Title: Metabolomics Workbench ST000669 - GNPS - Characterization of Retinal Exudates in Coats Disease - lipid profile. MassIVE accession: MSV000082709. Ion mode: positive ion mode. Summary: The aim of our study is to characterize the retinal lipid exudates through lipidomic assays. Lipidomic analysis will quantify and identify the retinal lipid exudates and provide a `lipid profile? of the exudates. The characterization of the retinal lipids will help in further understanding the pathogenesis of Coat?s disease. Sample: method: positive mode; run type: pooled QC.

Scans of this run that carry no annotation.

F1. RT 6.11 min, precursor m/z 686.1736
#1 207.032 / 5
#2 223.062 / 11
#3 267.000 / 5
#4 281.051 / 23
#5 297.084 / 10
#6 299.062 / 3
#7 341.017 / 5
#8 355.070 / 57
#9 371.101 / 36
#10 373.084 / 3
#11 429.090 / 13
#12 445.118 / 2
#13 447.095 / 2
#14 475.004 / 3
#15 563.083 / 2
#16 579.105 / 4
#17 669.149 / 4
#18 686.180 / 100

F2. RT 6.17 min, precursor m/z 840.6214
#1 184.073 / 14
#2 782.567 / 100
#3 840.617 / 21

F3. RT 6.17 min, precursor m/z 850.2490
#1 221.085 / 2
#2 223.064 / 3
#3 266.999 / 4
#4 281.052 / 9
#5 285.014 / 2
#6 297.083 / 3
#7 341.018 / 9
#8 355.071 / 36
#9 371.102 / 29
#10 415.032 / 3
#11 429.088 / 15
#12 445.120 / 20
#13 503.103 / 5
#14 519.141 / 3
#15 577.116 / 3
#16 790.496 / 9
#17 815.214 / 16
#18 850.249 / 100

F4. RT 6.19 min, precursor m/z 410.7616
#1 59.063 / 3
#2 124.999 / 4
#3 149.020 / 7
#4 150.033 / 6
#5 163.015 / 6
#6 166.068 / 1
#7 222.022 / 4
#8 319.196 / 100
#9 321.219 / 7
#10 337.205 / 10
#11 345.198 / 15
#12 410.761 / 50

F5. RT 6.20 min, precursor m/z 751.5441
#1 146.979 / 2
#2 184.074 / 10
#3 568.506 / 59
#4 579.532 / 96
#5 692.497 / 100
#6 703.547 / 4
#7 703.574 / 7

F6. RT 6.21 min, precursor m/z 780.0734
#1 184.074 / 100
#2 596.475 / 4
#3 720.434 / 2
#4 720.466 / 8
#5 752.528 / 2
#6 752.571 / 2
#7 756.559 / 3
#8 757.566 / 3
#9 759.564 / 2
#10 780.072 / 3

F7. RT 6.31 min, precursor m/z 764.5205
#1 184.073 / 12
#2 579.533 / 14
#3 623.501 / 82
#4 706.534 / 2
#5 764.530 / 100

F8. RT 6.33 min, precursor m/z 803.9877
#1 125.001 / 2
#2 184.073 / 73
#3 185.076 / 7
#4 186.077 / 1
#5 621.485 / 3
#6 745.469 / 3
#7 758.565 / 4
#8 782.565 / 93
#9 783.568 / 100
#10 784.571 / 34

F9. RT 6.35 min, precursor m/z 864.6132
#1 184.074 / 15
#2 526.326 / 1
#3 806.566 / 100
#4 864.615 / 15

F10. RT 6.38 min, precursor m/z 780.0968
#1 125.000 / 1
#2 184.073 / 63
#3 185.076 / 8
#4 186.078 / 1
#5 597.483 / 2
#6 721.477 / 2
#7 758.567 / 68
#8 759.571 / 100
#9 760.574 / 48

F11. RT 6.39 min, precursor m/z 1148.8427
#1 184.074 / 10
#2 597.482 / 1
#3 721.477 / 3
#4 722.483 / 1
#5 732.554 / 2
#6 756.552 / 3
#7 757.555 / 1
#8 758.568 / 100
#9 759.572 / 16
#10 780.553 / 36
#11 781.555 / 19
#12 782.568 / 33
#13 783.577 / 3
#14 806.555 / 1
#15 1148.841 / 32

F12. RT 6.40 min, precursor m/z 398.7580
#1 57.077 / 1
#2 86.096 / 5
#3 124.997 / 4
#4 125.004 / 4
#5 162.948 / 2
#6 163.013 / 2
#7 295.195 / 12
#8 319.195 / 100
#9 337.194 / 2
#10 337.209 / 12
#11 398.763 / 23

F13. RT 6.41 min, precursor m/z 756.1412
#1 86.095 / 1
#2 124.999 / 4
#3 184.073 / 100
#4 185.074 / 4
#5 733.552 / 5
#6 734.541 / 2
#7 734.569 / 2
#8 735.552 / 4
#9 737.594 / 2
#10 754.523 / 1

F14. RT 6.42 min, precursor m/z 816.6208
#1 184.073 / 20
#2 758.566 / 100
#3 782.569 / 2
#4 783.568 / 1
#5 806.569 / 1
#6 807.569 / 2
#7 808.582 / 2
#8 809.585 / 2
#9 816.610 / 23

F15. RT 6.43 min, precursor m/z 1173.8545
#1 184.073 / 21
#2 758.567 / 74
#3 759.572 / 34
#4 760.576 / 5
#5 780.548 / 23
#6 781.550 / 14
#7 782.564 / 100
#8 783.570 / 50
#9 784.576 / 2
#10 806.568 / 44
#11 807.567 / 22
#12 808.579 / 12
#13 809.591 / 4
#14 830.542 / 3
#15 830.568 / 6
#16 831.562 / 10
#17 832.587 / 3
#18 1173.856 / 34

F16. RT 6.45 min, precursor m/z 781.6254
#1 146.982 / 11
#2 184.073 / 100
#3 185.076 / 4
#4 575.503 / 4
#5 576.507 / 15
#6 597.483 / 14
#7 598.487 / 63
#8 621.484 / 7
#9 721.477 / 14
#10 722.480 / 81
#11 745.476 / 8
#12 758.568 / 49
#13 759.576 / 8
#14 760.577 / 8
#15 761.579 / 5

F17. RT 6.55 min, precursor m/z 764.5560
#1 184.073 / 11
#2 186.078 / 1
#3 327.290 / 1
#4 340.282 / 1
#5 575.501 / 2
#6 577.687 / 1
#7 579.531 / 39
#8 581.510 / 1
#9 623.502 / 25
#10 705.507 / 1
#11 706.548 / 1
#12 764.552 / 100

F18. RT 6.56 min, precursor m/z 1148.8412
#1 184.073 / 9
#2 597.491 / 1
#3 721.478 / 2
#4 722.474 / 1
#5 746.567 / 2
#6 747.568 / 1
#7 758.565 / 100
#8 759.571 / 19
#9 760.569 / 1
#10 780.548 / 37
#11 781.554 / 17
#12 782.565 / 15
#13 784.564 / 1
#14 1113.751 / 1
#15 1148.843 / 36

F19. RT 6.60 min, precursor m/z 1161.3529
#1 184.073 / 18
#2 597.491 / 2
#3 721.477 / 3
#4 746.573 / 6
#5 758.568 / 100
#6 759.571 / 17
#7 760.574 / 4
#8 780.549 / 47
#9 781.556 / 15
#10 782.568 / 90
#11 783.571 / 11
#12 784.583 / 22
#13 785.587 / 2
#14 804.551 / 9
#15 805.553 / 8
#16 806.565 / 30
#17 807.569 / 2
#18 1161.348 / 60

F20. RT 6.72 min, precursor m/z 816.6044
#1 184.073 / 31
#2 758.567 / 100
#3 808.576 / 2

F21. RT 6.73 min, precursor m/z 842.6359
#1 184.073 / 15
#2 784.583 / 100
#3 842.633 / 20

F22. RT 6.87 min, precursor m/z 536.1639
#1 73.048 / 2
#2 147.066 / 11
#3 149.044 / 5
#4 207.033 / 2
#5 221.085 / 7
#6 223.064 / 3
#7 265.020 / 3
#8 281.052 / 92
#9 297.083 / 2
#10 299.062 / 12
#11 326.967 / 16
#12 341.019 / 12
#13 344.977 / 1
#14 359.028 / 1
#15 415.037 / 30
#16 503.108 / 38
#17 519.138 / 32
#18 536.167 / 100

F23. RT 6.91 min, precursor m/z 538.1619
#1 147.065 / 9
#2 221.083 / 6
#3 223.073 / 5
#4 281.052 / 29
#5 282.051 / 16
#6 283.050 / 45
#7 299.064 / 6
#8 301.058 / 8
#9 326.970 / 5
#10 327.965 / 5
#11 328.968 / 9
#12 342.021 / 5
#13 343.018 / 10
#14 416.039 / 4
#15 417.035 / 21
#16 505.104 / 39
#17 521.139 / 23
#18 538.164 / 100

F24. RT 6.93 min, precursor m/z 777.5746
#1 184.074 / 28
#2 361.278 / 15
#3 362.280 / 14
#4 387.287 / 26
#5 388.292 / 26
#6 390.278 / 10
#7 391.276 / 11
#8 416.294 / 6
#9 417.293 / 9
#10 484.282 / 5
#11 636.542 / 53
#12 723.495 / 4
#13 742.571 / 4
#14 759.554 / 4
#15 760.583 / 100
#16 761.593 / 7
#17 768.578 / 5
#18 772.592 / 13

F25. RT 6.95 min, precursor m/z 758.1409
#1 86.098 / 1
#2 125.000 / 3
#3 184.073 / 100
#4 739.617 / 2

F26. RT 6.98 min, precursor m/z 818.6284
#1 184.073 / 44
#2 759.513 / 1
#3 760.582 / 100
#4 784.582 / 4
#5 785.582 / 3
#6 810.592 / 2

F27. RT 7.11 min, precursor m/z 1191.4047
#1 184.074 / 11
#2 760.582 / 6
#3 761.583 / 4
#4 784.578 / 2
#5 785.592 / 1
#6 786.600 / 100
#7 787.603 / 15
#8 788.604 / 2
#9 808.578 / 5
#10 809.584 / 5
#11 810.597 / 55
#12 811.603 / 12
#13 812.605 / 3
#14 835.605 / 1
#15 836.605 / 2

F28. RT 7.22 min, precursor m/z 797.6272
#1 184.073 / 29
#2 185.077 / 2
#3 625.518 / 1
#4 749.506 / 2
#5 786.597 / 16
#6 787.603 / 2
#7 788.606 / 2
#8 789.603 / 2
#9 790.611 / 1
#10 795.072 / 1
#11 797.631 / 100

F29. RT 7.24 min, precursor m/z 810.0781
#1 125.000 / 3
#2 184.073 / 100
#3 604.538 / 1
#4 626.519 / 3
#5 750.509 / 4
#6 786.601 / 5
#7 787.608 / 3
#8 808.014 / 2
#9 810.087 / 4

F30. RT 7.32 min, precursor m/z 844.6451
#1 184.074 / 18
#2 786.601 / 100
#3 844.635 / 33

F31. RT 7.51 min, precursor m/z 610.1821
#1 73.048 / 2
#2 147.065 / 2
#3 149.045 / 1
#4 221.085 / 12
#5 267.000 / 11
#6 281.052 / 13
#7 285.010 / 2
#8 299.063 / 1
#9 326.967 / 2
#10 355.071 / 64
#11 371.102 / 2
#12 400.986 / 8
#13 415.037 / 5
#14 489.056 / 3
#15 577.127 / 3
#16 593.154 / 1
#17 608.239 / 1
#18 610.183 / 100

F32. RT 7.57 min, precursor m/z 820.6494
#1 184.073 / 57
#2 761.538 / 3
#3 762.598 / 100
#4 786.592 / 1
#5 810.596 / 1
#6 811.613 / 1
#7 811.663 / 3
#8 812.611 / 5
#9 818.015 / 1

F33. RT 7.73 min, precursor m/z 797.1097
#1 86.098 / 2
#2 125.001 / 4
#3 184.073 / 100
#4 185.075 / 3
#5 262.248 / 2
#6 616.589 / 2
#7 737.554 / 3
#8 764.613 / 2
#9 778.650 / 6
#10 781.623 / 2
#11 782.608 / 2
#12 784.574 / 3
#13 785.583 / 2
#14 787.598 / 2
#15 788.612 / 45
#16 789.618 / 7
#17 790.617 / 2
#18 797.116 / 4

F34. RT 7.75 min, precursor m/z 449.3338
#1 59.063 / 42
#2 162.950 / 3
#3 419.315 / 16
#4 449.333 / 100

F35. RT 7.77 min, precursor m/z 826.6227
#1 162.959 / 5
#2 184.073 / 100
#3 185.080 / 7
#4 264.266 / 5
#5 628.587 / 5
#6 628.605 / 9
#7 630.607 / 3
#8 646.614 / 24
#9 685.556 / 3
#10 766.573 / 6
#11 767.475 / 9
#12 767.501 / 15
#13 767.523 / 3
#14 768.591 / 7
#15 796.587 / 4
#16 808.628 / 13
#17 808.661 / 19
#18 808.689 / 4

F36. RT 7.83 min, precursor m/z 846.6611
#1 184.073 / 15
#2 788.614 / 100

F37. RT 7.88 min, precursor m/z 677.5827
#1 59.063 / 19
#2 59.073 / 3
#3 59.087 / 2
#4 149.030 / 2
#5 579.535 / 7
#6 617.181 / 22
#7 617.198 / 4
#8 677.576 / 100

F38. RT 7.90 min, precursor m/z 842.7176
#1 59.061 / 4
#2 184.072 / 17
#3 185.076 / 3
#4 264.276 / 2
#5 604.602 / 4
#6 659.550 / 2
#7 680.647 / 3
#8 766.653 / 8
#9 783.512 / 10
#10 783.543 / 3
#11 784.583 / 64
#12 784.673 / 6
#13 811.602 / 2
#14 821.638 / 2
#15 824.679 / 2
#16 825.676 / 2
#17 836.616 / 4
#18 842.716 / 100

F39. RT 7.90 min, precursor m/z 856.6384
#1 184.072 / 14
#2 385.269 / 2
#3 472.360 / 2
#4 508.275 / 1
#5 673.525 / 2
#6 773.530 / 2
#7 796.635 / 7
#8 797.511 / 1
#9 798.627 / 38
#10 821.608 / 1
#11 856.637 / 100

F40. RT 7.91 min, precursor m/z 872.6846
#1 184.073 / 21
#2 785.641 / 2
#3 813.573 / 2
#4 814.631 / 100

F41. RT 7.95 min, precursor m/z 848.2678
#1 184.073 / 63
#2 223.065 / 7
#3 281.050 / 5
#4 297.080 / 7
#5 341.022 / 14
#6 355.069 / 34
#7 371.103 / 41
#8 429.085 / 13
#9 445.121 / 30
#10 519.125 / 11
#11 761.564 / 6
#12 789.561 / 6
#13 789.618 / 44
#14 790.620 / 18
#15 790.633 / 9
#16 818.082 / 6
#17 835.648 / 6
#18 848.269 / 100

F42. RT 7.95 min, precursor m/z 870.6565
#1 184.072 / 15
#2 185.069 / 1
#3 687.546 / 1
#4 687.573 / 4
#5 751.575 / 2
#6 783.574 / 1
#7 794.650 / 1
#8 810.559 / 3
#9 810.604 / 4
#10 810.645 / 16
#11 811.553 / 23
#12 811.685 / 2
#13 812.616 / 100

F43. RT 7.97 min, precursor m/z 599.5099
#1 59.059 / 12
#2 59.067 / 9
#3 59.071 / 3
#4 599.505 / 100

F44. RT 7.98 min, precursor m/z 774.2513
#1 124.999 / 4
#2 147.065 / 2
#3 184.072 / 100
#4 185.077 / 8
#5 221.082 / 6
#6 341.014 / 2
#7 355.070 / 5
#8 429.093 / 3
#9 475.003 / 6
#10 563.076 / 9
#11 633.591 / 3
#12 651.127 / 6
#13 651.152 / 7
#14 667.142 / 2
#15 667.180 / 18
#16 756.644 / 1
#17 757.227 / 5
#18 772.194 / 1

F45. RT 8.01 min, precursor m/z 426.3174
#1 118.919 / 1
#2 162.947 / 16
#3 180.961 / 2
#4 222.023 / 1
#5 264.272 / 15
#6 285.683 / 1
#7 336.864 / 2
#8 417.312 / 16
#9 426.321 / 100

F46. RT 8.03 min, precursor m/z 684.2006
#1 73.048 / 1
#2 147.066 / 2
#3 207.032 / 4
#4 221.085 / 10
#5 225.043 / 1
#6 267.000 / 4
#7 281.052 / 7
#8 295.102 / 3
#9 324.988 / 2
#10 341.018 / 33
#11 355.070 / 25
#12 359.028 / 4
#13 400.985 / 4
#14 429.088 / 54
#15 445.119 / 1
#16 475.004 / 2
#17 489.054 / 2
#18 684.198 / 100

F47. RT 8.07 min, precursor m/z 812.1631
#1 184.073 / 100
#2 185.076 / 6
#3 626.588 / 7
#4 628.582 / 9
#5 653.595 / 9
#6 750.581 / 10
#7 751.575 / 9
#8 776.587 / 11
#9 787.664 / 28
#10 788.615 / 7
#11 788.653 / 11
#12 788.678 / 9
#13 793.673 / 13
#14 809.617 / 12
#15 809.650 / 26
#16 810.590 / 9
#17 810.644 / 33
#18 812.158 / 31

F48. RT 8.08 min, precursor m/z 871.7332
#1 184.073 / 18
#2 811.655 / 2
#3 812.570 / 2
#4 813.680 / 100
#5 871.733 / 17

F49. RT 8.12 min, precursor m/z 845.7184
#1 184.073 / 26
#2 652.580 / 1
#3 758.567 / 5
#4 786.550 / 3
#5 786.585 / 1
#6 787.556 / 4
#7 787.584 / 4
#8 787.667 / 100
#9 810.690 / 1
#10 828.696 / 2
#11 845.713 / 19

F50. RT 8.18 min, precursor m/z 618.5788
#1 88.082 / 3
#2 88.113 / 79
#3 618.574 / 100

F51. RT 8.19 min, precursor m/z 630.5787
#1 83.090 / 1
#2 100.113 / 12
#3 177.105 / 2
#4 266.285 / 3
#5 317.138 / 1
#6 630.574 / 100

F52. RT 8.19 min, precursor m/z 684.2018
#1 73.048 / 1
#2 147.066 / 1
#3 207.032 / 2
#4 221.084 / 5
#5 225.042 / 1
#6 267.000 / 2
#7 281.050 / 3
#8 295.102 / 2
#9 324.986 / 1
#10 341.018 / 20
#11 355.070 / 13
#12 359.028 / 2
#13 400.985 / 3
#14 415.037 / 1
#15 429.088 / 32
#16 475.003 / 1
#17 489.057 / 1
#18 684.201 / 100

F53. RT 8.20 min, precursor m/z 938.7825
#1 113.133 / 2
#2 149.023 / 19
#3 149.057 / 2
#4 167.033 / 6
#5 167.071 / 3
#6 261.146 / 3
#7 279.157 / 8
#8 391.284 / 100
#9 408.309 / 8
#10 419.351 / 20
#11 475.413 / 35
#12 531.476 / 6
#13 548.500 / 67
#14 851.646 / 1
#15 851.673 / 5

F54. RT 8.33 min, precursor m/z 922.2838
#1 221.084 / 2
#2 223.067 / 1
#3 266.999 / 2
#4 281.052 / 4
#5 341.018 / 5
#6 355.069 / 20
#7 371.101 / 23
#8 429.087 / 10
#9 445.119 / 15
#10 503.108 / 3
#11 519.135 / 3
#12 593.159 / 2
#13 799.180 / 2
#14 815.185 / 1
#15 815.214 / 3
#16 863.578 / 5
#17 905.489 / 1
#18 922.289 / 100

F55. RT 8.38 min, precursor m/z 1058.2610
#1 221.085 / 4
#2 355.073 / 3
#3 529.456 / 21
#4 699.049 / 4
#5 713.104 / 3
#6 773.072 / 5
#7 786.128 / 5
#8 787.122 / 4
#9 801.169 / 4
#10 803.151 / 9
#11 845.084 / 3
#12 861.141 / 12
#13 877.137 / 3
#14 877.183 / 7
#15 935.168 / 9
#16 951.185 / 16
#17 1023.216 / 4
#18 1058.274 / 100

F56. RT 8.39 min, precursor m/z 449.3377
#1 59.062 / 79
#2 449.339 / 100

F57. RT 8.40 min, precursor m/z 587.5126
#1 59.062 / 54
#2 59.072 / 13
#3 59.084 / 2
#4 264.266 / 4
#5 587.511 / 100

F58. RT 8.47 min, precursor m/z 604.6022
#1 236.225 / 5
#2 236.240 / 12
#3 252.271 / 8
#4 254.252 / 5
#5 264.266 / 20
#6 282.284 / 3
#7 586.581 / 15
#8 604.597 / 100

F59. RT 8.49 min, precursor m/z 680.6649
#1 59.062 / 14
#2 236.237 / 1
#3 264.264 / 2
#4 383.147 / 1
#5 439.192 / 1
#6 495.268 / 6
#7 551.312 / 5
#8 551.343 / 1
#9 604.574 / 3
#10 604.601 / 1
#11 607.386 / 16
#12 663.422 / 2
#13 663.454 / 24
#14 663.639 / 1
#15 680.667 / 100

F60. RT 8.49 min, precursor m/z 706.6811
#1 59.063 / 19
#2 184.067 / 2
#3 264.267 / 2
#4 630.596 / 2
#5 630.630 / 6
#6 648.631 / 4
#7 706.681 / 100
